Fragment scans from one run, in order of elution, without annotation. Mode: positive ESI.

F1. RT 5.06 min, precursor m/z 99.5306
-----
79.019	1.00
79.097	0.07
88.025	0.39
-----

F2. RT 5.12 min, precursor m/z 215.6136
-----
151.111	0.42
153.123	0.56
157.093	0.53
171.936	0.65
173.048	0.29
183.104	0.51
185.213	0.44
189.020	0.48
191.177	0.53
195.107	0.84
204.109	1.00
208.031	0.42
-----

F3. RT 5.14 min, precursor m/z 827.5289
-----
103.077	0.03
143.108	0.03
161.115	0.03
228.909	0.03
257.065	0.03
359.899	0.03
396.463	0.04
406.834	0.03
466.972	0.03
477.202	0.02
500.796	0.03
533.195	0.03
538.262	0.03
584.253	0.05
595.380	0.04
653.477	0.03
658.220	0.02
675.933	0.03
722.708	0.02
730.694	0.03
734.990	0.03
758.690	0.03
766.252	0.03
773.013	0.03
824.589	0.04
825.461	0.04
825.969	0.06
827.528	1.00
-----

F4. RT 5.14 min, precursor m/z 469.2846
-----
104.084	0.15
117.095	0.15
129.090	0.08
131.071	0.08
148.079	0.08
158.092	0.10
161.113	0.16
216.129	0.11
241.154	0.07
272.995	0.07
274.187	0.12
289.164	0.07
298.055	0.10
313.165	0.10
347.191	0.11
347.224	0.07
376.862	0.07
402.275	0.11
407.063	0.09
421.731	0.09
431.260	0.08
432.289	0.08
432.884	0.08
432.941	0.13
454.749	0.08
466.786	0.13
467.270	0.09
469.286	1.00
-----

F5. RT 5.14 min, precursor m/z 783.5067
-----
363.950	0.02
386.145	0.03
395.841	0.02
415.306	0.02
423.781	0.02
444.147	0.02
445.273	0.02
457.755	0.02
477.348	0.02
480.781	0.03
500.284	0.02
505.976	0.02
507.364	0.02
524.747	0.03
528.992	0.02
551.835	0.04
575.439	0.03
606.755	0.03
640.929	0.03
647.182	0.02
659.047	0.02
679.176	0.02
733.300	0.02
779.515	0.01
779.583	0.02
780.301	0.02
780.555	0.03
783.508	1.00
-----

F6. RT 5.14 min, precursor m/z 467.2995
-----
99.043	0.33
103.075	1.00
117.106	0.28
131.106	0.39
133.083	0.31
147.101	0.39
155.060	0.33
175.131	0.28
177.104	0.28
206.146	0.29
218.111	0.32
218.134	0.27
219.161	0.29
230.076	0.27
260.917	0.53
290.887	0.28
291.160	0.26
315.188	0.27
350.870	0.27
362.994	0.43
395.394	0.29
403.968	0.46
434.736	0.27
435.289	0.27
446.859	0.48
452.739	0.28
462.273	0.29
465.258	0.58
-----

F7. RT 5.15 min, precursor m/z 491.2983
-----
81.034	0.27
89.061	0.24
131.105	0.20
161.101	0.27
174.127	0.23
202.119	0.23
213.008	0.25
213.042	0.25
213.103	0.21
224.136	0.45
232.937	0.29
237.178	0.33
273.838	0.20
332.227	0.15
373.218	0.36
375.253	0.18
397.169	0.22
404.177	0.17
412.852	0.29
415.228	0.23
415.356	0.29
420.893	0.17
423.171	0.28
447.209	0.22
465.822	0.24
485.725	0.23
489.279	0.20
491.299	1.00
-----

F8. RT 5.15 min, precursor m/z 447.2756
-----
89.058	0.16
117.089	0.29
157.099	0.13
187.099	0.19
193.159	0.11
199.092	0.12
202.135	0.22
234.123	0.13
254.870	0.16
274.117	0.16
290.892	0.21
307.115	0.11
312.832	0.10
315.185	0.12
324.678	0.13
345.180	0.11
359.213	0.12
376.376	0.12
378.270	0.12
387.921	0.16
389.211	0.11
411.031	0.10
411.496	0.11
426.241	0.14
440.326	0.13
441.180	0.10
445.254	0.23
447.275	1.00
-----

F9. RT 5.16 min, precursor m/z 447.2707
-----
85.065	0.24
133.084	0.10
135.149	0.33
161.116	0.20
175.134	0.14
177.113	0.21
236.869	0.11
250.116	0.15
275.853	0.26
285.160	0.15
292.255	0.06
297.130	0.17
310.839	0.11
316.833	0.27
326.824	0.16
335.159	0.14
358.854	0.16
376.804	0.09
383.813	0.19
388.314	0.13
425.924	0.07
426.832	0.09
428.869	0.35
429.826	0.27
431.008	0.13
433.235	0.15
445.306	0.17
447.276	1.00
-----

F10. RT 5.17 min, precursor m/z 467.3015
-----
117.095	0.69
118.091	0.65
131.108	0.69
133.085	0.60
147.099	1.00
151.114	0.54
177.115	0.51
199.086	0.64
235.151	0.46
253.151	0.81
260.167	0.50
261.870	0.52
266.947	0.56
271.097	0.47
275.851	0.44
300.821	0.57
302.192	0.73
308.902	0.50
325.845	0.59
349.874	0.49
378.222	0.44
385.947	0.67
426.838	0.75
428.830	0.50
443.737	0.48
446.860	0.86
447.856	0.49
465.290	0.67
-----

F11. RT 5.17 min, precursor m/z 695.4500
-----
89.060	0.03
129.093	0.03
132.111	0.04
181.084	0.04
183.098	0.03
188.980	0.03
293.225	0.03
397.042	0.03
426.803	0.03
437.181	0.02
446.972	0.03
451.311	0.03
481.809	0.02
496.281	0.03
540.820	0.02
552.707	0.02
558.323	0.02
565.348	0.03
580.302	0.02
583.225	0.03
602.942	0.02
607.178	0.03
620.100	0.02
625.597	0.04
641.227	0.03
659.457	0.02
686.876	0.03
695.455	1.00
-----

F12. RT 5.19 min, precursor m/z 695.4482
-----
103.074	0.12
117.982	0.05
129.090	0.07
133.082	0.10
145.013	0.06
147.102	0.09
173.116	0.06
175.130	0.06
249.164	0.05
286.277	0.05
324.216	0.06
355.230	0.06
375.216	0.05
381.239	0.06
399.880	0.05
437.190	0.22
450.297	0.05
479.807	0.06
543.058	0.05
545.796	0.05
557.002	0.06
558.335	0.07
594.668	0.05
609.041	0.05
616.397	0.05
687.598	0.06
693.932	0.11
695.454	1.00
-----

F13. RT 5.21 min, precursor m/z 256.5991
-----
81.959	0.41
110.975	0.49
112.047	0.55
135.081	0.95
146.990	0.47
156.045	0.35
159.015	0.45
169.051	0.51
173.006	0.29
174.089	0.46
178.052	0.33
185.010	0.38
186.012	0.35
191.038	0.30
195.851	0.13
201.131	0.11
207.014	0.28
227.082	0.45
234.039	0.40
236.077	0.20
239.141	0.61
245.062	0.52
245.098	1.00
254.108	0.63
-----

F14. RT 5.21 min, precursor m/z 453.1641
-----
89.058	0.09
103.076	0.22
109.087	0.08
117.088	0.18
162.118	0.09
171.153	0.10
174.068	0.10
175.133	0.11
195.126	0.10
209.120	0.09
218.098	0.12
277.159	0.08
292.145	0.09
295.988	0.09
328.182	0.12
359.870	0.09
370.253	0.08
383.192	0.08
388.061	0.10
392.840	0.12
401.732	0.11
404.871	0.09
430.016	0.09
432.067	0.09
432.491	0.12
434.054	0.12
445.754	0.13
453.167	1.00
-----

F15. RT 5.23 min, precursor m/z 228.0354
-----
138.993	1.00
140.989	0.22
141.019	0.17
162.007	0.14
191.939	0.20
207.115	0.23
209.065	0.09
211.977	0.33
-----

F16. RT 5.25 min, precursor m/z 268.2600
-----
138.995	0.42
161.051	0.98
169.049	0.68
212.208	0.36
221.038	0.72
227.041	1.00
251.016	0.57
259.048	0.56
-----

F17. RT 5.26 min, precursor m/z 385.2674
-----
155.079	0.16
175.105	0.37
176.098	0.07
185.092	1.00
186.095	0.18
203.043	0.24
203.101	0.40
204.104	0.12
223.118	0.17
224.893	0.13
252.902	0.18
260.912	0.16
273.101	0.07
282.885	0.16
290.893	0.12
292.903	0.19
298.140	0.19
333.228	0.10
336.328	0.09
339.889	0.15
345.883	0.29
347.257	0.11
353.033	0.17
356.881	0.23
359.209	0.28
359.343	0.10
-----

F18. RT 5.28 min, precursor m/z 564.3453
-----
89.058	0.06
91.066	0.03
103.075	0.15
117.091	0.19
119.094	0.06
133.084	0.10
147.101	0.06
150.096	0.04
151.084	0.04
161.117	0.10
173.115	0.04
236.090	0.04
249.162	0.05
271.158	0.03
273.000	0.03
345.885	0.03
349.899	0.03
353.112	0.04
373.228	0.04
418.368	0.03
442.703	0.04
452.748	0.05
547.544	0.03
561.336	0.07
561.832	0.06
561.884	0.13
562.355	0.08
564.347	1.00
-----

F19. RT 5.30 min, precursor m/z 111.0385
-----
74.974	0.12
79.016	0.14
88.023	1.00
97.026	0.39
99.013	0.21
100.033	0.46
106.980	0.15
109.035	0.36
-----

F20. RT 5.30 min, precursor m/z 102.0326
-----
78.903	0.37
79.017	1.00
84.958	0.24
88.024	0.78
96.936	0.11
97.027	0.54
-----

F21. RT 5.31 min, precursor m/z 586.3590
-----
89.062	0.05
103.075	0.15
117.092	0.11
118.087	0.05
143.111	0.06
175.126	0.05
177.111	0.10
180.101	0.05
205.139	0.05
209.132	0.06
223.156	0.06
238.155	0.07
247.086	0.05
249.183	0.06
297.192	0.08
351.232	0.06
361.220	0.06
384.233	0.06
386.686	0.05
447.244	0.05
456.366	0.05
469.822	0.05
507.895	0.07
517.320	0.05
583.349	0.11
583.859	0.18
584.382	0.09
586.356	1.00
-----

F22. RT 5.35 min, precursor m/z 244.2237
-----
114.890	0.12
145.124	0.78
227.213	0.78
242.287	1.00
-----

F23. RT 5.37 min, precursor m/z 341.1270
-----
135.061	0.02
136.921	0.12
154.932	0.13
172.942	0.19
181.051	0.03
190.950	0.31
192.877	0.02
208.963	0.10
231.927	0.04
243.165	0.02
261.159	0.03
261.193	0.05
288.166	0.06
288.261	0.06
289.129	0.04
291.150	0.04
299.955	0.05
305.107	0.04
307.160	0.03
308.297	0.03
308.858	0.05
323.123	0.14
325.249	0.05
326.306	0.03
326.873	0.06
328.867	0.04
341.130	1.00
-----

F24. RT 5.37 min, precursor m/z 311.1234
-----
142.939	0.26
179.137	0.04
192.882	0.05
205.082	0.05
211.063	0.06
225.159	0.04
251.125	0.04
279.037	0.05
288.164	0.05
288.928	0.04
311.126	1.00
-----

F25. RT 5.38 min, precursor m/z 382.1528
-----
86.105	0.14
123.116	0.09
136.922	0.14
154.932	0.18
172.938	0.09
178.974	0.09
190.952	0.30
208.961	0.14
211.931	0.20
213.193	0.08
259.137	0.11
261.174	0.08
291.910	0.10
305.113	0.13
305.133	0.11
323.117	0.19
325.121	0.13
341.130	0.68
343.124	0.08
354.084	0.10
358.693	0.10
359.138	1.00
360.144	0.35
364.146	0.27
365.173	0.08
377.153	0.47
378.159	0.14
382.155	0.61
-----

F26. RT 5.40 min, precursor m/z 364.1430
-----
113.129	0.12
136.920	0.12
175.156	0.17
189.159	0.16
190.949	0.38
190.971	0.19
196.965	0.17
208.963	0.28
210.884	0.16
223.066	0.15
228.914	0.19
230.911	0.16
261.181	0.15
262.104	0.14
272.856	0.16
294.826	0.13
341.129	1.00
341.179	0.24
342.136	0.30
344.873	0.30
345.121	0.32
345.160	0.14
345.354	0.15
346.135	0.12
348.183	0.16
359.144	0.58
360.139	0.19
362.137	0.12
-----

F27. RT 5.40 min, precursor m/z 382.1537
-----
113.135	0.16
131.976	0.11
169.079	0.16
176.932	0.12
177.030	0.18
187.029	0.13
190.956	0.15
210.904	0.16
211.934	0.12
229.938	0.11
261.177	0.17
323.117	0.47
341.129	0.79
342.125	0.11
342.148	0.12
346.117	0.09
347.166	0.09
347.838	0.14
359.136	1.00
360.146	0.12
361.127	0.23
364.148	0.21
365.136	0.10
367.069	0.10
374.910	0.12
377.146	0.57
380.156	0.17
382.150	0.55
-----

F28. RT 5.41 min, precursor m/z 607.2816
-----
169.195	0.45
190.948	1.00
191.957	0.29
208.961	0.68
288.920	0.40
305.105	0.37
323.123	0.40
337.110	0.25
341.128	0.92
342.133	0.28
346.801	0.30
359.131	0.42
374.848	0.26
377.161	0.23
421.086	0.37
439.082	0.28
439.111	0.26
444.786	0.20
457.112	0.25
468.322	0.21
526.700	0.22
527.341	0.40
528.328	0.29
560.744	0.22
578.756	0.29
579.761	0.23
605.337	0.21
605.385	0.25
-----

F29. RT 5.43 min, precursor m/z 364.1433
-----
99.120	0.15
134.109	0.13
136.920	0.11
140.914	0.11
165.047	0.12
190.947	0.14
196.969	0.11
206.842	0.11
208.960	0.10
211.896	0.10
214.959	0.10
214.983	0.15
228.905	0.14
230.894	0.11
231.981	0.20
305.108	0.12
313.887	0.11
323.120	0.14
326.856	0.16
327.112	0.10
341.128	1.00
343.132	0.14
344.879	0.25
345.121	0.21
346.164	0.15
347.246	0.11
359.143	0.64
361.131	0.14
-----

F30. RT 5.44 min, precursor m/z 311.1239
-----
142.934	0.08
155.011	0.05
208.874	0.08
210.222	0.06
257.195	0.13
261.912	0.07
274.214	0.06
309.130	0.02
311.123	1.00
-----

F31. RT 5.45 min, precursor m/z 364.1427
-----
85.104	0.42
99.004	0.24
140.918	0.17
186.914	0.19
190.950	0.29
192.878	0.52
208.961	0.18
210.889	0.18
214.981	0.34
226.218	0.18
269.034	0.09
279.859	0.15
290.845	0.11
295.130	0.14
304.188	0.26
305.111	0.16
307.895	0.13
323.116	0.15
324.121	0.12
326.928	0.18
336.907	0.15
341.129	1.00
342.142	0.21
343.166	0.15
344.875	0.21
348.333	0.18
359.145	0.65
362.209	0.13
-----

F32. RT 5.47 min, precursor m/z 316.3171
-----
106.087	0.12
150.061	0.09
155.922	0.14
161.134	0.11
171.073	0.02
180.067	0.02
188.038	0.02
194.895	0.06
223.064	0.05
234.871	0.07
279.232	0.08
280.906	0.10
288.887	0.10
297.292	0.05
316.319	1.00
-----

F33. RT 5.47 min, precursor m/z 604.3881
-----
87.088	0.27
103.076	0.48
117.093	0.89
131.107	0.31
133.086	0.30
134.089	0.20
147.101	1.00
149.116	0.20
161.116	0.76
162.132	0.26
180.104	0.19
191.124	0.36
199.091	0.24
249.169	0.26
253.157	0.23
271.149	0.19
307.216	0.21
311.204	0.30
315.176	0.19
403.074	0.21
412.291	0.21
429.275	0.21
449.791	0.20
513.271	0.23
541.776	0.20
544.104	0.22
601.357	0.27
604.385	0.28
-----

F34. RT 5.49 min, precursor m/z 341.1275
-----
136.925	0.03
174.981	0.11
190.953	0.37
192.949	0.05
208.960	0.16
208.986	0.17
240.230	0.09
243.160	0.12
257.847	0.20
261.937	0.16
262.177	0.15
287.089	0.10
292.821	0.07
298.873	0.06
308.904	0.08
310.832	0.05
316.937	0.14
323.123	0.14
338.905	0.08
339.192	0.09
339.222	0.10
339.250	0.11
339.285	0.10
341.130	1.00
-----

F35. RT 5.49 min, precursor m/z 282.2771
-----
121.099	0.15
184.943	0.14
221.907	0.08
235.097	0.15
241.010	0.05
247.161	0.08
252.267	0.06
264.271	0.06
265.039	0.08
271.937	0.09
282.275	1.00
-----

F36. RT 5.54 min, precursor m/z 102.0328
-----
84.876	0.14
85.053	0.21
90.525	1.00
-----

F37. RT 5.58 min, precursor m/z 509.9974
-----
99.042	0.29
117.078	0.47
133.087	0.38
171.035	0.41
191.134	0.31
203.057	0.39
205.151	0.39
211.148	0.34
213.106	0.30
224.127	0.29
246.108	0.29
281.890	0.36
302.863	0.32
318.177	0.26
359.230	0.27
362.920	0.34
385.221	0.35
431.936	0.31
433.468	0.28
454.937	0.34
464.265	0.28
485.196	0.27
494.462	0.28
498.500	1.00
498.684	0.31
507.492	0.40
507.524	0.30
508.001	0.38
-----

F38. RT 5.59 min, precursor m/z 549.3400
-----
101.059	0.13
103.080	0.14
115.960	0.13
117.087	0.26
131.109	0.11
132.109	0.14
133.087	0.24
147.099	0.13
303.240	0.11
316.921	0.13
399.849	0.14
411.368	0.14
417.257	0.13
436.419	0.16
462.443	0.11
519.319	0.16
524.785	0.11
525.323	0.13
526.988	0.13
528.477	0.12
533.323	0.10
535.344	0.12
541.675	0.12
542.416	0.12
546.580	0.14
546.637	0.10
546.873	0.11
549.343	1.00
-----

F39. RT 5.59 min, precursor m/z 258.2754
-----
134.853	0.03
138.006	0.01
166.066	0.02
176.058	0.02
197.134	0.03
200.945	0.05
219.940	0.02
240.269	0.06
241.253	0.01
245.101	0.02
258.279	1.00
-----

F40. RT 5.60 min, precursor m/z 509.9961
-----
87.044	0.81
87.078	0.25
103.074	0.32
133.085	0.23
191.132	0.34
201.142	0.28
209.149	0.24
222.140	0.33
231.143	0.35
240.166	0.37
301.168	0.30
303.102	0.24
321.926	0.36
330.956	0.30
336.898	0.27
353.864	0.25
360.970	0.23
377.880	0.26
389.936	0.25
406.843	0.28
417.247	0.23
434.496	0.36
455.303	0.28
464.858	0.24
498.988	0.26
507.497	1.00
507.585	0.27
507.999	0.58
-----

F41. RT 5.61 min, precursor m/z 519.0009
-----
103.074	0.25
161.111	0.16
173.116	0.17
180.108	0.15
185.074	0.17
205.145	0.17
227.929	0.15
228.910	0.15
241.139	0.18
274.879	0.15
295.863	0.18
366.956	0.17
368.120	0.15
395.483	0.25
395.985	0.20
416.733	0.15
436.262	0.15
451.254	0.17
454.217	0.17
498.485	0.64
499.135	0.18
503.248	0.18
503.445	0.17
507.489	1.00
507.997	0.25
512.018	0.17
516.490	0.45
516.617	0.27
-----

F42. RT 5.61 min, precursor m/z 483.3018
-----
103.076	0.20
117.090	0.37
147.110	0.30
161.112	0.29
162.117	0.19
164.924	0.27
205.013	0.24
222.084	0.22
266.174	0.27
269.093	0.29
292.897	0.22
295.202	0.20
332.868	0.23
348.168	0.26
354.345	0.28
359.197	0.24
374.984	0.29
407.227	0.23
410.814	0.21
423.384	0.20
450.317	0.19
461.277	0.27
465.085	0.26
467.189	0.29
471.824	0.24
475.917	0.24
481.285	0.49
483.301	1.00
-----

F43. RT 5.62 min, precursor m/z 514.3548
-----
95.085	0.23
101.067	0.25
103.074	1.00
110.068	0.37
114.089	0.24
117.090	0.34
126.051	0.29
133.087	0.86
146.065	0.38
171.061	0.31
189.112	0.26
205.149	0.27
222.154	0.27
247.935	0.34
262.098	0.36
283.185	0.25
306.166	0.30
345.175	0.23
361.247	0.39
379.255	0.25
402.223	0.23
420.683	0.37
424.084	0.25
429.851	0.23
432.903	0.29
444.438	0.25
454.931	0.29
466.350	0.23
-----

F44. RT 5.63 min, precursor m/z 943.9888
-----
239.087	0.02
351.280	0.02
368.869	0.02
370.285	0.01
386.986	0.03
428.790	0.02
609.057	0.01
619.426	0.02
621.796	0.02
623.742	0.01
650.676	0.02
657.961	0.01
686.228	0.01
692.967	0.02
722.864	0.02
752.025	0.02
758.569	0.01
761.867	0.02
798.164	0.02
823.194	0.02
903.005	0.02
910.881	0.03
921.315	0.01
924.943	0.01
940.656	0.01
941.471	0.02
942.420	0.01
943.989	1.00
-----

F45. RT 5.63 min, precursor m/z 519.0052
-----
131.075	0.37
147.103	0.26
186.125	0.28
229.921	0.38
230.933	0.29
283.176	0.34
290.887	0.38
306.185	0.26
323.877	0.35
346.157	0.33
351.399	0.27
359.279	0.26
371.872	0.27
386.977	0.30
390.352	0.28
395.477	0.34
395.993	0.32
442.245	0.26
480.491	0.36
484.907	0.33
495.967	0.27
498.504	0.38
498.534	0.30
499.750	0.32
507.501	1.00
508.004	0.98
510.013	0.28
515.592	0.33
-----

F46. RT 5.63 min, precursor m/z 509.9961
-----
103.076	0.25
131.100	0.25
133.083	0.24
224.883	0.20
227.141	0.21
234.959	0.19
243.904	0.25
247.945	0.18
249.173	0.20
250.930	0.28
275.269	0.25
281.065	0.23
283.964	0.19
332.221	0.22
337.215	0.41
337.888	0.19
356.235	0.19
381.209	0.23
402.437	0.21
444.032	0.24
463.869	0.26
466.830	0.21
488.268	0.24
498.490	1.00
498.994	0.27
507.499	0.89
507.800	0.19
508.006	0.48
-----

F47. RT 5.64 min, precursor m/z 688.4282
-----
89.061	0.07
103.070	0.05
117.092	0.12
136.008	0.04
147.110	0.04
165.118	0.05
227.114	0.04
251.126	0.04
285.921	0.05
287.144	0.06
338.101	0.05
343.122	0.04
362.736	0.06
368.876	0.05
371.231	0.06
451.292	0.05
486.839	0.05
489.312	0.04
499.832	0.07
507.807	0.05
557.789	0.04
564.783	0.05
567.772	0.06
610.405	0.05
685.913	0.06
686.449	0.11
686.477	0.10
688.426	1.00
-----

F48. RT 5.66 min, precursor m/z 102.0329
-----
84.958	0.25
87.938	0.24
88.021	1.00
97.028	0.85
-----

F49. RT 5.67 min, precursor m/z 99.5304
-----
78.999	0.26
79.018	0.36
88.021	1.00
97.027	0.30
-----

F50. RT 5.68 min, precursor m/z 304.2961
-----
91.053	0.05
92.055	0.01
99.985	0.02
107.071	0.02
212.237	0.13
213.240	0.01
281.022	0.01
284.297	0.02
285.300	0.01
301.090	0.01
302.308	0.01
304.297	1.00
-----

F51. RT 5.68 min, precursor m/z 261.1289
-----
214.926	0.11
241.269	0.07
245.025	0.06
245.845	0.08
259.159	0.08
261.129	1.00
-----

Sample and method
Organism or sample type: Homo sapiens
Mass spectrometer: maXis
Preparation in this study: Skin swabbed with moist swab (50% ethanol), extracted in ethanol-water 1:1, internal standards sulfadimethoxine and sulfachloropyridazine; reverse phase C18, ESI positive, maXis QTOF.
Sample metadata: material: facial skin swab; extract: ethanol-water 1:1; clinical group: healthy; method: C18 reverse phase, ESI positive, maXis
Project: Shiseido skin samples
Accession: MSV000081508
